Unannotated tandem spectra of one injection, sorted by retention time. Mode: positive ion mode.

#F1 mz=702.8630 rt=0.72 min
strong (>30%): 226.951 158.964 90.976

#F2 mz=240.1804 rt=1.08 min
strong (>30%): 194.046 103.039 89.060 119.841 133.086 65.913 161.135 151.097 102.053 52.081 80.914 121.911 52.928

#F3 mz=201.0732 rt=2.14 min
strong (>30%): 201.074
weak (<5%): 173.095 177.069 145.100 173.131 159.079 130.121 131.084 71.983 100.106

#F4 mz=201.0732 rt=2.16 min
strong (>30%): 201.074
weak (<5%): 173.096 177.069 130.121 159.116 145.063 145.100 85.087 183.080 142.077 70.947 183.065 86.057 67.900 58.893

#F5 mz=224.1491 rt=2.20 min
strong (>30%): 165.089 206.117 206.153 206.080 126.118 178.122 157.907 55.080 78.910 53.897

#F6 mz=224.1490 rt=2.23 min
strong (>30%): 224.146 165.090 206.115 178.121 164.070 192.186
medium (5-30%): 172.963 206.031 77.064 211.946 70.890 85.106 59.936 60.039

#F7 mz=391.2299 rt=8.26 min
strong (>30%): 373.219 391.230
medium (5-30%): 374.223

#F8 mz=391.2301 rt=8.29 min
strong (>30%): 373.219 391.230
medium (5-30%): 374.223

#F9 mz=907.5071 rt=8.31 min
strong (>30%): 907.507
weak (<5%): 666.812 495.871 618.103 160.167 57.060 770.156 111.109 336.911 623.071 199.990 254.948 125.875 292.101 234.914 94.919

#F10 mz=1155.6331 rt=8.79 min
strong (>30%): 1155.632
medium (5-30%): 696.121
weak (<5%): 101.092 231.863 784.899 567.348 145.960 136.161 146.965 70.955 283.309 81.042 271.089 98.034 104.876 54.042 123.844

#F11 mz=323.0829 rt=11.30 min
strong (>30%): 323.083
medium (5-30%): 263.047
weak (<5%): 219.057 264.050 305.073 277.078

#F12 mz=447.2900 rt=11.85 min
strong (>30%): 447.292 446.281

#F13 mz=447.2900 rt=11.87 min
strong (>30%): 447.292 446.281

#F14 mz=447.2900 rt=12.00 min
strong (>30%): 447.292
weak (<5%): 138.957

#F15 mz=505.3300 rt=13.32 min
strong (>30%): 505.333 504.322

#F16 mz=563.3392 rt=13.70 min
strong (>30%): 563.336
medium (5-30%): 505.334 255.083 447.125 349.125 310.126
weak (<5%): 311.128 157.083 353.159 149.023 331.115 138.999 447.293 371.204 193.050 491.314 429.246 264.121 331.172 506.340 389.250 152.017

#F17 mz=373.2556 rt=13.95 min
strong (>30%): 373.255
weak (<5%): 330.197

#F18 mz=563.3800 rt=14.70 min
strong (>30%): 563.376
weak (<5%): 561.362

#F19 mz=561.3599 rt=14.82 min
strong (>30%): 561.360

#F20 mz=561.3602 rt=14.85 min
strong (>30%): 561.361

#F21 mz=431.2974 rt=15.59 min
strong (>30%): 431.297
weak (<5%): 388.237

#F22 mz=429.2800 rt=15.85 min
strong (>30%): 429.281
medium (5-30%): 387.235
weak (<5%): 386.223 388.237 149.023 385.219

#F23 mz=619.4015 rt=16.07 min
strong (>30%): 619.401
weak (<5%): 255.084

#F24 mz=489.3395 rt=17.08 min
strong (>30%): 489.339
weak (<5%): 446.280

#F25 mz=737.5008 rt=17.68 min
strong (>30%): 737.502

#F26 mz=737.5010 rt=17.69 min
strong (>30%): 737.501

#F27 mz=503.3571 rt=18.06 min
strong (>30%): 445.313
medium (5-30%): 446.317

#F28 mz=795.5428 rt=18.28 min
strong (>30%): 795.543

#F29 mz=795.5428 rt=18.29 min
strong (>30%): 795.543

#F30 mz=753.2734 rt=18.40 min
strong (>30%): 255.083 353.156 521.177 149.023
medium (5-30%): 539.187 403.097 237.072 423.101 186.221 157.082 257.077 138.999 637.185 305.098 187.223 391.170 753.267 489.173 193.048 235.095 446.809 139.072

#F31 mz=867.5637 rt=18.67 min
strong (>30%): 867.563 795.542 796.544
medium (5-30%): 403.229 345.188 331.208 461.273 389.251 797.549 287.146 519.313 371.239 447.292 385.218 273.168 505.334
weak (<5%): 443.259 346.188 501.298 563.372 404.233 332.210 488.323 429.280 229.102 577.349 390.250

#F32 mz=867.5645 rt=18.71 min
strong (>30%): 796.546 797.550
medium (5-30%): 345.186 403.230 798.548 795.536 385.219 332.214 346.188

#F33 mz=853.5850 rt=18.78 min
strong (>30%): 853.584
weak (<5%): 389.248

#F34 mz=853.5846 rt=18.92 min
strong (>30%): 853.585

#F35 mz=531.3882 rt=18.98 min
strong (>30%): 163.146 363.161 68.071 71.060 222.985 177.163 81.069 397.727
medium (5-30%): 100.864 69.928

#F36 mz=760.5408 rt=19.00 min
strong (>30%): 73.064 145.086
medium (5-30%): 87.044
weak (<5%): 59.049

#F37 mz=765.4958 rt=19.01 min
strong (>30%): 765.497

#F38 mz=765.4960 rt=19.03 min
strong (>30%): 765.495
weak (<5%): 331.208 616.802

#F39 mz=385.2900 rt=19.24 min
strong (>30%): 385.293
medium (5-30%): 385.255

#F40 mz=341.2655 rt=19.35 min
strong (>30%): 341.265
weak (<5%): 149.023

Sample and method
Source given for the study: environmental samples
MS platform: Q Exactive
Preparation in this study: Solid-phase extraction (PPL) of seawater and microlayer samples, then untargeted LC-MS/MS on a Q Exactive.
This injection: material: filter; setting: seaspray mesocosm; extract: solid-phase extraction (PPL)
Data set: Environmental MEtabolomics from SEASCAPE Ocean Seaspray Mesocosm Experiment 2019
